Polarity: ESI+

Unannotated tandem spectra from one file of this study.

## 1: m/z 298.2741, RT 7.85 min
298.2740:100

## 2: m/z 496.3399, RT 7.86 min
496.3398:100

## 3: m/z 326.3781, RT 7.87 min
326.3781:100

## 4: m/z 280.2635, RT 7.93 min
280.2635:100

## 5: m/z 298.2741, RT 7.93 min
298.2740:100

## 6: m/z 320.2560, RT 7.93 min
320.2559:100

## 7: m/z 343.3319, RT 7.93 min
343.3318:100

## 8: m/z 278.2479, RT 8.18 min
278.2479:100

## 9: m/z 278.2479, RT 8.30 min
278.2479:100

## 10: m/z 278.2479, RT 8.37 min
278.2479:100

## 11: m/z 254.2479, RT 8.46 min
254.2480:100

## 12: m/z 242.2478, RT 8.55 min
242.2478:100

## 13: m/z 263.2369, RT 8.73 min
263.2370:100

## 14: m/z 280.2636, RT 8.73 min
280.2635:100

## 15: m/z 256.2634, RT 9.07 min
256.2634:100

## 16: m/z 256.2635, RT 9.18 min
256.2635:100

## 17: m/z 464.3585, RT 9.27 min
464.3586:100

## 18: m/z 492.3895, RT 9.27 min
492.3896:100

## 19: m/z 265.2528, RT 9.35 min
265.2528:100

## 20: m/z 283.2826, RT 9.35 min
283.2826:20 282.2795:100

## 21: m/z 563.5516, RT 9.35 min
563.5516:100

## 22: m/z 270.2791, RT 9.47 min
270.2791:100

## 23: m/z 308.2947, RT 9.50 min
308.2947:100

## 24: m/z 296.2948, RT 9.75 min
296.2948:100

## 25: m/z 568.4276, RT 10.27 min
568.4275:100 567.4200:12

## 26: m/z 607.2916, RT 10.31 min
607.2919:100 606.2838:5

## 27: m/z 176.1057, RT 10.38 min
176.1057:100 175.0985:12

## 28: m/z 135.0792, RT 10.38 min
135.0793:100

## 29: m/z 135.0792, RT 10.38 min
135.0795:46 120.0563:4 117.1543:3 108.0687:7 97.9637:3 95.0611:11 94.0532:54 93.0452:100 84.0324:12 74.0882:5 57.0155:2 54.9600:2 53.0222:2 52.0207:2

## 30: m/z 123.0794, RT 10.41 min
123.0794:100

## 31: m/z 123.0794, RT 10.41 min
123.0793:27 82.0532:100 69.0046:5

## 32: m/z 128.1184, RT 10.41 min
128.1184:100 127.1232:4

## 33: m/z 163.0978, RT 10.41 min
163.0979:100 158.0968:4

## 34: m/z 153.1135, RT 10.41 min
153.1135:100 152.1183:20

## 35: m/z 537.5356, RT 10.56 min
537.5356:100

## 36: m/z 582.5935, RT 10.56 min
582.5935:100

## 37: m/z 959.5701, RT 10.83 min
959.5706:100

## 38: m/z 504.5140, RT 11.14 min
504.5138:100

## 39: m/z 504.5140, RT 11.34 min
504.5139:100

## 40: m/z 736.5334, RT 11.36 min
736.5333:100

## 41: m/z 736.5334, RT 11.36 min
736.5343:100 405.0186:9 392.1169:11 352.9502:9 311.7261:9 301.2779:9 247.0342:10 183.8812:8 175.8166:9 74.0929:10 66.0203:8

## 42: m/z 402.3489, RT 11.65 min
402.3488:100 401.3416:72

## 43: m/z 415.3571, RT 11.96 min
415.3574:100

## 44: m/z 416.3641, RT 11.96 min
416.3645:100 307.8248:2 301.9322:2 271.1988:2 205.1235:2 191.9229:2 191.1068:18 178.0950:3 177.0907:5 164.0829:2 152.0802:7 151.0753:66 150.0675:19 135.0804:2 122.0731:4 95.0862:2
